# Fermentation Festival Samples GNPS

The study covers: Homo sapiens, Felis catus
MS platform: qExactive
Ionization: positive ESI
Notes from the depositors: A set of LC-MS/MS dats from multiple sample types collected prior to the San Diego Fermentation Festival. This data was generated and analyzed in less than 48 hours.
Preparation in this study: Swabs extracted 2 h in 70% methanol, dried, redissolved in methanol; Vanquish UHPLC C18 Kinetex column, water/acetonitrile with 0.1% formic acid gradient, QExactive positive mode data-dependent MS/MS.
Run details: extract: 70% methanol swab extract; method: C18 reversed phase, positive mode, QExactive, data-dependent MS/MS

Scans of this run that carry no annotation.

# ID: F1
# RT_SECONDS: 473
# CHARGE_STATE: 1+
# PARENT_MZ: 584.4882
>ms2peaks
109.1015 | 7
125.0964 | 6
138.0910 | 13
139.1117 | 6
149.0957 | 6
151.1115 | 30
155.1067 | 6
156.1018 | 8
159.1167 | 5
163.1114 | 8
173.1170 | 8
177.1274 | 8
193.1213 | 11
211.1324 | 14
223.1326 | 22
275.1997 | 21
293.2103 | 100
566.4794 | 5
//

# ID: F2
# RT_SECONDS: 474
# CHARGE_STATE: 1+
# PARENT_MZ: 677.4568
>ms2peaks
107.0856 | 3
195.0987 | 3
197.1340 | 2
211.0937 | 3
227.1260 | 3
234.9076 | 2
267.1199 | 8
310.2451 | 3
344.9176 | 2
421.2155 | 17
459.7199 | 2
489.3538 | 11
505.3495 | 11
659.4606 | 3
670.0363 | 3
677.4605 | 100
//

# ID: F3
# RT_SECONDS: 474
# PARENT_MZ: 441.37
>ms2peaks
107.0856 | 30
109.1013 | 59
121.1013 | 42
123.1169 | 32
133.1011 | 24
135.1169 | 27
147.1164 | 29
161.1322 | 30
189.1639 | 24
191.1793 | 30
203.1790 | 75
205.1582 | 49
217.1943 | 43
221.1897 | 50
231.2100 | 28
245.2261 | 27
423.3617 | 100
441.3705 | 32
//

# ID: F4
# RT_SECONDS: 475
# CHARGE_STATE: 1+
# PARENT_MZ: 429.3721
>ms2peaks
107.0858 | 25
109.1013 | 42
121.1011 | 20
123.1167 | 20
127.0752 | 27
133.1010 | 20
135.1168 | 28
145.1010 | 25
147.1165 | 30
149.1324 | 20
157.1009 | 34
159.1167 | 34
175.1118 | 26
253.1947 | 31
383.3663 | 20
393.3507 | 83
411.3606 | 100
429.3714 | 98
//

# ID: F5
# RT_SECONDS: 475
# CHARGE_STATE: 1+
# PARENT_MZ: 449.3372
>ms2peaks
105.0337 | 9
107.0853 | 1
109.1010 | 1
119.0856 | 1
121.1007 | 1
163.0750 | 10
269.2463 | 13
283.2633 | 2
363.1972 | 5
365.2149 | 9
367.2289 | 9
383.2226 | 9
385.2394 | 41
403.2504 | 15
449.3381 | 100
//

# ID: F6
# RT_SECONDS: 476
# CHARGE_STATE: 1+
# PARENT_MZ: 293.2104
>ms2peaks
105.0703 | 12
107.0857 | 16
119.0857 | 16
123.0804 | 13
133.1011 | 12
135.1166 | 12
145.1011 | 14
147.0805 | 12
149.0960 | 29
151.1116 | 100
159.1169 | 14
163.1115 | 50
165.1271 | 14
177.1267 | 20
205.1224 | 13
223.1324 | 47
275.2000 | 30
293.2101 | 46
//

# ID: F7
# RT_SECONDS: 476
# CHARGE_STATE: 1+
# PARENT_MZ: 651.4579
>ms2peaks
211.0934 | 8
267.1203 | 5
633.4472 | 100
//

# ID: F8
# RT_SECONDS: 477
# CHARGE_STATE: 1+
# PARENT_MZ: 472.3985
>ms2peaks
109.1013 | 15
111.1169 | 8
113.0597 | 4
115.0754 | 8
123.1168 | 9
125.0597 | 100
125.1323 | 4
137.1322 | 5
143.0700 | 61
295.2992 | 5
//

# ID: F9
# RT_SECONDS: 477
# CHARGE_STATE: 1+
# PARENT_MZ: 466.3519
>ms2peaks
105.0337 | 14
149.0595 | 95
163.0750 | 8
269.2467 | 8
283.2626 | 100
//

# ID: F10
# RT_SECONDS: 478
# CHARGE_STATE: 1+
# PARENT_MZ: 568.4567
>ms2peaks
125.0962 | 16
133.1011 | 15
139.0753 | 11
139.1115 | 8
145.1010 | 8
149.0958 | 18
151.0750 | 10
151.1115 | 23
153.0908 | 21
165.0906 | 15
167.1064 | 50
169.0857 | 12
177.0909 | 14
183.1012 | 34
195.1013 | 100
213.1117 | 9
259.1688 | 12
277.1791 | 18
//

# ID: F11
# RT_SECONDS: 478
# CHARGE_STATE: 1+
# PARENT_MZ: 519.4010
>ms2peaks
235.1300 | 14
319.2237 | 74
519.4011 | 100
//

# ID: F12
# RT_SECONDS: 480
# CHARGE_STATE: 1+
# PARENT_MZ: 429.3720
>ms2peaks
109.1013 | 33
111.1169 | 26
123.1168 | 24
133.1010 | 24
145.1010 | 26
147.1166 | 27
157.1009 | 25
159.1165 | 33
171.1165 | 22
175.1115 | 51
217.1583 | 22
229.1581 | 29
253.1944 | 22
271.2050 | 29
357.3144 | 31
393.3509 | 41
411.3612 | 100
429.3718 | 25
//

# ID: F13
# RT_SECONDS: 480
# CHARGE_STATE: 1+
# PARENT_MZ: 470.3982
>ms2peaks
109.1014 | 13
111.1170 | 14
123.1168 | 11
149.0960 | 10
159.1165 | 13
175.1116 | 24
203.1429 | 13
215.1427 | 10
217.1582 | 17
229.1582 | 16
253.1945 | 11
257.1893 | 15
271.2050 | 22
353.3195 | 12
357.3144 | 24
393.3505 | 27
411.3614 | 100
429.3720 | 43
//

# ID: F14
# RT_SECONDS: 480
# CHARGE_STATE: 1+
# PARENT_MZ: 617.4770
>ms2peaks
109.1012 | 1
195.0986 | 11
233.1141 | 1
304.3388 | 1
315.1570 | 1
317.2104 | 1
319.2239 | 9
321.2390 | 4
333.1664 | 26
333.2043 | 2
335.2186 | 30
337.2338 | 7
360.9178 | 1
361.1977 | 1
368.8165 | 1
393.3491 | 2
411.3641 | 1
617.4761 | 100
//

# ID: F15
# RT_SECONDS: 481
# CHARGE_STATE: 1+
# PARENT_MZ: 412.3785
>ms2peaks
109.1014 | 16
111.1170 | 4
121.1012 | 73
123.1169 | 5
139.1116 | 100
239.2356 | 4
394.3550 | 4
//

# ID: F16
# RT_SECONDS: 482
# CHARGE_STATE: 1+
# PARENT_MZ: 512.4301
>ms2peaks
101.0600 | 53
105.0701 | 17
107.0859 | 5
109.1013 | 4
113.0598 | 52
119.0855 | 10
125.0596 | 7
129.0546 | 27
133.1010 | 75
147.1167 | 32
151.1114 | 20
157.1011 | 19
165.1272 | 20
175.1115 | 92
193.1220 | 100
211.1326 | 56
447.3457 | 4
471.3720 | 8
//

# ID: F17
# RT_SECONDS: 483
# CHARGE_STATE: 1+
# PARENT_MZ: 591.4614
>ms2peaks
109.1013 | 2
121.1014 | 2
133.0853 | 2
195.0991 | 29
221.1137 | 6
235.1304 | 2
261.2206 | 2
307.1855 | 13
313.2734 | 7
317.2066 | 2
335.2184 | 53
335.2565 | 2
411.3641 | 2
573.4453 | 2
591.4617 | 100
//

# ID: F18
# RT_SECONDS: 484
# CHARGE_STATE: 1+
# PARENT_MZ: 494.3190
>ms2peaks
253.0418 | 37
309.1044 | 86
365.1670 | 100
421.2300 | 5
//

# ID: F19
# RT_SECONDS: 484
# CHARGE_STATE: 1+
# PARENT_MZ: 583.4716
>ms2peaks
109.1012 | 6
149.1327 | 5
159.1166 | 7
161.1320 | 8
395.3667 | 18
405.3498 | 8
423.3614 | 100
//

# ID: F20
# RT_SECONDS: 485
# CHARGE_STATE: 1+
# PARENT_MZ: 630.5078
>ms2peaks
107.0857 | 30
109.1013 | 74
121.1010 | 55
123.1168 | 39
127.1115 | 42
135.1165 | 62
147.1166 | 52
149.1323 | 48
159.1170 | 33
161.1322 | 34
175.1476 | 28
189.1632 | 66
191.1789 | 48
203.1792 | 100
205.1951 | 27
217.1948 | 63
407.3661 | 67
425.3758 | 39
//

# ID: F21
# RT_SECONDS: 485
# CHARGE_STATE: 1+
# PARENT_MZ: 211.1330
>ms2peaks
101.0603 | 55
105.0339 | 10
105.0701 | 36
107.0858 | 8
109.0651 | 10
109.1012 | 9
113.0598 | 87
119.0856 | 13
119.9573 | 33
133.1012 | 100
147.1172 | 43
149.0598 | 22
151.1120 | 8
157.1011 | 23
169.0795 | 12
175.1117 | 70
193.1216 | 54
211.1305 | 12
//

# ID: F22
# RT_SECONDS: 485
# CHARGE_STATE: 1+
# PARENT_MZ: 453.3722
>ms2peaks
109.1013 | 40
121.1012 | 15
123.1168 | 40
137.1323 | 100
149.1323 | 17
173.1322 | 13
175.1478 | 18
187.1479 | 15
199.1478 | 13
201.1634 | 22
203.1790 | 32
213.1633 | 25
215.1790 | 28
241.1944 | 15
243.2103 | 32
255.2101 | 23
269.2257 | 14
393.3507 | 53
//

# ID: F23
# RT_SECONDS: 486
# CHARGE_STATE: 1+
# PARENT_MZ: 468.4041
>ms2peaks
101.0600 | 8
105.0700 | 3
107.0857 | 11
119.0855 | 6
121.0648 | 15
121.1012 | 7
133.1010 | 9
135.0802 | 4
135.1167 | 46
139.0746 | 5
149.1323 | 34
159.1165 | 30
177.1271 | 100
195.1376 | 36
//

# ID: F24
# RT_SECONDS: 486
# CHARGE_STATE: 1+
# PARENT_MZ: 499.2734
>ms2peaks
107.8662 | 4
121.1017 | 5
135.1169 | 5
161.1974 | 4
208.1127 | 4
209.1536 | 4
243.0068 | 4
417.1331 | 8
499.2728 | 100
//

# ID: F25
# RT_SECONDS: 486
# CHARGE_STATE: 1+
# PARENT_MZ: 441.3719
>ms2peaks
107.0858 | 35
109.1014 | 72
119.0856 | 22
121.1012 | 66
123.1168 | 52
133.1010 | 33
135.1167 | 44
137.1323 | 39
147.1166 | 26
149.1323 | 32
161.1322 | 28
175.1479 | 27
231.2101 | 21
245.2259 | 38
257.2258 | 30
271.2413 | 35
303.2312 | 25
441.3716 | 100
//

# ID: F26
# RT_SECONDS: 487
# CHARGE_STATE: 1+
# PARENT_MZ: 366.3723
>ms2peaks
100.0761 | 42
107.0857 | 46
109.1014 | 94
111.0807 | 51
111.1171 | 100
114.0914 | 69
121.1013 | 82
123.1168 | 51
125.0960 | 48
128.1068 | 42
135.1168 | 97
139.1117 | 37
149.1326 | 82
163.1474 | 55
177.1625 | 34
331.3354 | 73
349.3455 | 75
366.3731 | 72
//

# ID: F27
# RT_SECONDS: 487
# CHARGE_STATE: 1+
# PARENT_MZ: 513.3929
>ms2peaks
107.0858 | 4
109.1014 | 7
119.0856 | 8
121.1012 | 7
133.1011 | 8
135.1168 | 6
147.1167 | 5
161.1325 | 5
163.1477 | 6
175.1479 | 6
189.1634 | 42
191.1790 | 48
201.1633 | 9
203.1791 | 100
217.1948 | 6
231.2103 | 7
263.2006 | 7
393.3506 | 11
//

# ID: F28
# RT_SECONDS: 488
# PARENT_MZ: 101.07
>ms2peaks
101.0713 | 100
101.0792 | 22
101.1080 | 3
101.1157 | 2
//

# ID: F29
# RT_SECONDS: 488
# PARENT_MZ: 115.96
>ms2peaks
115.9640 | 35
116.0158 | 5
116.0708 | 7
116.1073 | 40
116.1434 | 100
//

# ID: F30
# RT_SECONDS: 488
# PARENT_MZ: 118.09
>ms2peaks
100.1124 | 12
118.0864 | 100
//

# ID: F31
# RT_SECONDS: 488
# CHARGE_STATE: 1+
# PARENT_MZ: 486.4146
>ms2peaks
109.1014 | 15
111.1170 | 5
115.0754 | 8
123.1170 | 11
125.0597 | 100
143.0702 | 66
219.0612 | 4
//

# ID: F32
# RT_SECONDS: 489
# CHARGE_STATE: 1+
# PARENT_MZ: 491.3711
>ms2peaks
150.1223 | 2
185.1533 | 8
450.3421 | 15
491.3697 | 100
//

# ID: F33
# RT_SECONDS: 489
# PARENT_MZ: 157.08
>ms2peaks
115.9642 | 100
133.9746 | 20
157.0836 | 24
//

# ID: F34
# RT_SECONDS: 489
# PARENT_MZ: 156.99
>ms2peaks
115.9642 | 100
133.9746 | 20
//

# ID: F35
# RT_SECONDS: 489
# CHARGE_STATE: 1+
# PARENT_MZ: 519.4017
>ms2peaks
235.1300 | 100
519.4000 | 33
//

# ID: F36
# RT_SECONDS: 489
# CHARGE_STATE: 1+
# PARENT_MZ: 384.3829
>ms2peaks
100.0760 | 44
107.0856 | 42
109.1014 | 62
111.0806 | 52
111.1168 | 100
114.0916 | 54
121.1012 | 62
123.1168 | 28
125.0959 | 26
125.1324 | 21
128.1066 | 37
135.1168 | 72
149.1323 | 39
163.1481 | 28
331.3359 | 28
349.3459 | 20
366.3718 | 60
384.3813 | 20
//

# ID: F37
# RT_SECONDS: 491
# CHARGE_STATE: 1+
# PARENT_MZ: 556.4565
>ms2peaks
101.0600 | 14
107.0857 | 5
109.1012 | 4
119.0856 | 4
121.1015 | 6
129.0546 | 12
135.1168 | 3
139.0752 | 4
145.1009 | 6
149.0960 | 18
163.1111 | 15
167.1064 | 49
179.1064 | 4
181.1219 | 7
191.1064 | 34
209.1169 | 100
227.1271 | 7
521.4189 | 6
//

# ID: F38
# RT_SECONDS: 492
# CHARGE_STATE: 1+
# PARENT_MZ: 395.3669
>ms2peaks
105.0701 | 30
107.0859 | 27
109.1014 | 32
111.1171 | 20
119.0855 | 18
123.1169 | 18
131.0856 | 26
133.1010 | 58
135.1168 | 23
145.1010 | 91
147.1166 | 55
157.1008 | 19
159.1166 | 100
161.1322 | 24
173.1322 | 38
199.1472 | 20
213.1635 | 18
395.3669 | 93
//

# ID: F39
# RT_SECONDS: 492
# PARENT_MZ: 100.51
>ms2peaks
100.0760 | 100
100.1124 | 13
100.9571 | 1
//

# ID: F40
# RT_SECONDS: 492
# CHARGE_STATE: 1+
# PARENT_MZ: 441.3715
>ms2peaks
107.0857 | 31
109.1013 | 57
119.0857 | 21
121.1012 | 54
123.1168 | 52
133.1010 | 28
135.1166 | 40
137.1323 | 36
147.1169 | 20
149.1324 | 33
161.1327 | 19
175.1477 | 25
245.2259 | 33
256.2133 | 22
257.2257 | 23
271.2421 | 23
303.2316 | 21
441.3714 | 100
//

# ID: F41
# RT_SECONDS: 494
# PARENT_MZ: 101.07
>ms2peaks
101.0349 | 2
101.0713 | 100
101.0792 | 19
101.1076 | 7
101.1149 | 2
//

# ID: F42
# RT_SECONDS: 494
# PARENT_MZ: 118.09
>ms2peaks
100.1124 | 16
115.9644 | 1
118.0864 | 100
//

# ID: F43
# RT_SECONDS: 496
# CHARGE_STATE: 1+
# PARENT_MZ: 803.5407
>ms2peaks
196.2175 | 7
275.2647 | 7
301.1409 | 34
354.3382 | 7
413.2646 | 100
424.1413 | 8
427.4347 | 9
519.2925 | 8
558.6864 | 8
//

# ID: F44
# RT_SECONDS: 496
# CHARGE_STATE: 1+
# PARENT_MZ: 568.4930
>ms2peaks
107.0856 | 5
109.1015 | 5
110.0966 | 13
121.0649 | 6
121.1015 | 6
123.0805 | 4
126.0915 | 20
137.0960 | 5
138.0911 | 100
139.0750 | 13
149.1315 | 4
151.1112 | 5
156.1017 | 73
165.0910 | 19
174.1125 | 20
183.1009 | 10
550.4828 | 55
568.4965 | 27
//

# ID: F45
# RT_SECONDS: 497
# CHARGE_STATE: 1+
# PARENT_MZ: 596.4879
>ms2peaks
125.0961 | 16
133.1009 | 13
139.0754 | 10
139.1114 | 8
145.1011 | 9
149.0958 | 14
151.0750 | 9
151.1116 | 24
153.0906 | 23
165.0910 | 13
167.1064 | 54
169.0858 | 13
177.0907 | 12
183.1013 | 33
195.1012 | 100
213.1115 | 11
259.1689 | 13
277.1791 | 19
//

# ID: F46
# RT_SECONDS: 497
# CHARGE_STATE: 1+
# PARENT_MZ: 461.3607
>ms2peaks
149.0234 | 24
149.0573 | 100
184.1310 | 12
280.8049 | 11
//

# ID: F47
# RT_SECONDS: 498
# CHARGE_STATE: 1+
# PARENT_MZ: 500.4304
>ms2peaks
109.1013 | 16
111.1173 | 7
113.0597 | 4
115.0753 | 8
123.1168 | 8
125.0597 | 100
125.1323 | 3
137.1328 | 6
143.0701 | 65
323.3298 | 3
//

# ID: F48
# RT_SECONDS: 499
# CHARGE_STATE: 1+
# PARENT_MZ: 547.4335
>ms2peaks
235.1307 | 9
263.1611 | 8
291.1931 | 12
319.2238 | 70
547.4323 | 100
//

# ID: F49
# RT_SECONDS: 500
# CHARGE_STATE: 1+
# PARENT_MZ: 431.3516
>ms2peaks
109.1014 | 23
123.1172 | 11
135.1173 | 4
137.1324 | 4
151.0751 | 25
151.1484 | 4
155.1070 | 3
165.0542 | 8
165.0910 | 10
167.0701 | 100
179.0701 | 8
181.0863 | 7
189.0906 | 4
193.0857 | 17
203.1066 | 5
207.1009 | 19
217.1225 | 4
221.1174 | 7
//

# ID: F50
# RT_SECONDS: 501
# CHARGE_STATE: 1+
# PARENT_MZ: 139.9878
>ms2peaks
116.9721 | 100
122.0714 | 13
//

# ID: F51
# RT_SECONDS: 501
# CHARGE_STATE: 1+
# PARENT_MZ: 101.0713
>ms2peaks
101.0349 | 22
101.0713 | 100
101.0792 | 21
101.1075 | 14
//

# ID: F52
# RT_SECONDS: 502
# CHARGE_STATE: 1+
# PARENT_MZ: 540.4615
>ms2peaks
101.0600 | 49
105.0701 | 16
113.0599 | 47
119.0853 | 8
125.0598 | 6
129.0546 | 27
133.1011 | 64
147.1166 | 30
151.1114 | 16
157.1007 | 21
165.1272 | 17
175.1115 | 83
193.1220 | 100
211.1325 | 50
227.2010 | 4
//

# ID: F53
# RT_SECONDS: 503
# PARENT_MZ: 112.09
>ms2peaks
100.9569 | 1
104.9522 | 1
112.0872 | 100
//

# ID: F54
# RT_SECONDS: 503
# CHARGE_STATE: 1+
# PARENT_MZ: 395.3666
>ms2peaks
105.0701 | 26
107.0858 | 27
109.1014 | 29
111.1169 | 16
119.0856 | 17
123.1170 | 20
131.0856 | 22
133.1011 | 55
145.1010 | 90
147.1166 | 57
157.1010 | 17
159.1166 | 88
161.1322 | 21
173.1321 | 29
199.1478 | 21
213.1635 | 17
255.2104 | 15
395.3672 | 100
//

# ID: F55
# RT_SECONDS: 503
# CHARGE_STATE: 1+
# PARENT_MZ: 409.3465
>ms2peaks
107.0493 | 2
107.0857 | 2
109.1014 | 6
121.0649 | 4
121.1012 | 3
123.1168 | 4
135.1167 | 4
137.1327 | 3
145.1011 | 2
147.0803 | 15
147.1163 | 2
157.1009 | 2
161.0958 | 2
161.1318 | 2
173.0959 | 14
269.1892 | 5
391.3341 | 3
409.3454 | 100
//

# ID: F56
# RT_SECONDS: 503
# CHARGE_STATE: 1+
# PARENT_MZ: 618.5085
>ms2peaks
111.1169 | 4
115.0753 | 4
117.0913 | 8
133.1011 | 11
145.1010 | 16
147.1166 | 10
157.1009 | 5
159.1167 | 16
161.1325 | 4
173.1320 | 5
187.1478 | 5
201.1634 | 4
241.1942 | 5
255.2103 | 6
393.3498 | 5
395.3665 | 100
411.3616 | 5
413.3758 | 7
//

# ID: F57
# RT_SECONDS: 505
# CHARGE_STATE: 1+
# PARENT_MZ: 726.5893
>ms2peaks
250.2534 | 6
262.2526 | 100
280.2633 | 10
726.5980 | 13
//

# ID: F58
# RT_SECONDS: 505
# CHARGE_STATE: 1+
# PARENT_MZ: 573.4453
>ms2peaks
261.1454 | 100
317.2083 | 58
413.3682 | 4
573.4449 | 55
//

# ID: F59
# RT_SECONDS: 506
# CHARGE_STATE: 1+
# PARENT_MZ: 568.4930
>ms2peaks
105.0703 | 11
107.0858 | 9
109.0650 | 25
109.1016 | 11
119.0860 | 10
121.1006 | 17
135.1166 | 12
139.0753 | 11
139.1118 | 6
145.1011 | 27
151.0751 | 100
151.1113 | 11
161.1326 | 11
163.1114 | 46
179.1427 | 16
221.1539 | 10
277.2151 | 15
295.2257 | 10
//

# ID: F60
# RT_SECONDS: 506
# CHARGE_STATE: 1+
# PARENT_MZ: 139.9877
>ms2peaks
116.9721 | 100
122.0714 | 26
123.0917 | 4
//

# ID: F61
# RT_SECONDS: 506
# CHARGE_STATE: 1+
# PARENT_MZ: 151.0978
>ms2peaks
105.0700 | 2
107.0856 | 8
109.0648 | 7
109.0760 | 11
109.1013 | 4
110.0715 | 51
111.0793 | 64
123.0801 | 2
124.0871 | 13
133.1010 | 2
134.0712 | 10
151.0976 | 100
//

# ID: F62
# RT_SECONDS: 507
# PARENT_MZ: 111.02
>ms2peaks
102.9565 | 100
106.0152 | 98
//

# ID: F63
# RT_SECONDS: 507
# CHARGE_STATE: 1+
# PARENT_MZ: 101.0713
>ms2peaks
101.0349 | 47
101.0713 | 100
101.1077 | 28
//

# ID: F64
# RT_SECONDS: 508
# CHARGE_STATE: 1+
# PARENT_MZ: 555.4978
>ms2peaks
107.0858 | 43
109.1015 | 79
111.1170 | 70
121.1013 | 42
123.1170 | 83
133.1012 | 65
135.1165 | 35
141.1273 | 100
147.1168 | 44
149.1320 | 33
151.1114 | 39
161.1322 | 41
165.1279 | 30
175.1480 | 38
179.1422 | 31
245.2258 | 92
253.2518 | 33
263.2361 | 59
//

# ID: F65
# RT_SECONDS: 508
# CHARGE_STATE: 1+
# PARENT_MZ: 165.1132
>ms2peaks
107.0605 | 7
109.1016 | 3
110.0714 | 4
111.0918 | 7
119.0856 | 7
122.0712 | 21
123.0664 | 10
123.0799 | 5
123.0917 | 11
123.1166 | 3
124.0509 | 2
124.0870 | 55
125.0949 | 8
137.0600 | 3
137.0956 | 8
138.1024 | 3
148.0867 | 29
165.1133 | 100
//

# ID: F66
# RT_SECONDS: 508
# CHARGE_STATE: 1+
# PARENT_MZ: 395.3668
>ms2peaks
105.0701 | 28
107.0858 | 24
109.1014 | 22
111.1169 | 15
119.0852 | 16
131.0857 | 14
133.1010 | 44
145.1010 | 73
147.1164 | 46
149.1322 | 14
157.1008 | 14
159.1166 | 77
161.1321 | 20
173.1323 | 29
199.1479 | 17
241.1946 | 17
255.2102 | 14
395.3676 | 100
//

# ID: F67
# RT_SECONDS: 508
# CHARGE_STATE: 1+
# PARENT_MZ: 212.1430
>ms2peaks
119.0605 | 2
120.0808 | 35
139.9953 | 2
153.1274 | 2
181.1010 | 23
197.1328 | 3
212.1430 | 100
//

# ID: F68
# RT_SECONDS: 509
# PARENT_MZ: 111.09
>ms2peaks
102.9563 | 1
111.0919 | 100
//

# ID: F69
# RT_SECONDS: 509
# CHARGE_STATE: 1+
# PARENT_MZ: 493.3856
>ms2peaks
269.1354 | 18
381.2604 | 93
493.3855 | 100
//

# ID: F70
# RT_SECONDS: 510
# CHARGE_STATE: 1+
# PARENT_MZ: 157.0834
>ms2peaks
111.1169 | 3
115.9641 | 100
133.9745 | 22
157.0836 | 87
//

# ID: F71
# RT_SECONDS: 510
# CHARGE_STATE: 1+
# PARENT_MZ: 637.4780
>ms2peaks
225.1088 | 13
411.3612 | 100
//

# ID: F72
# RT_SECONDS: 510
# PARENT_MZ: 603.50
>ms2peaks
109.1021 | 1
109.1123 | 1
227.2009 | 9
239.9534 | 1
291.1578 | 2
292.3236 | 1
299.9148 | 1
319.1873 | 23
321.2386 | 26
395.3644 | 1
557.5045 | 6
603.4977 | 100
//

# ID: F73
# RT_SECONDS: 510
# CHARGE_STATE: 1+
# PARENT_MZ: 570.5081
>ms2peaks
107.0858 | 5
109.1013 | 32
123.1167 | 32
127.1117 | 30
135.1168 | 14
137.1325 | 8
153.1275 | 12
155.1429 | 6
169.1220 | 91
173.1325 | 7
183.1372 | 8
209.1532 | 6
223.1685 | 4
233.2255 | 4
243.2101 | 6
251.2354 | 5
261.2208 | 9
279.2313 | 100
//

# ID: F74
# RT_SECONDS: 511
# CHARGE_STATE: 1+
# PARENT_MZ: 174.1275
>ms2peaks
106.0653 | 1
118.0650 | 5
132.0809 | 13
134.0960 | 1
144.0805 | 2
146.0962 | 26
174.1274 | 100
//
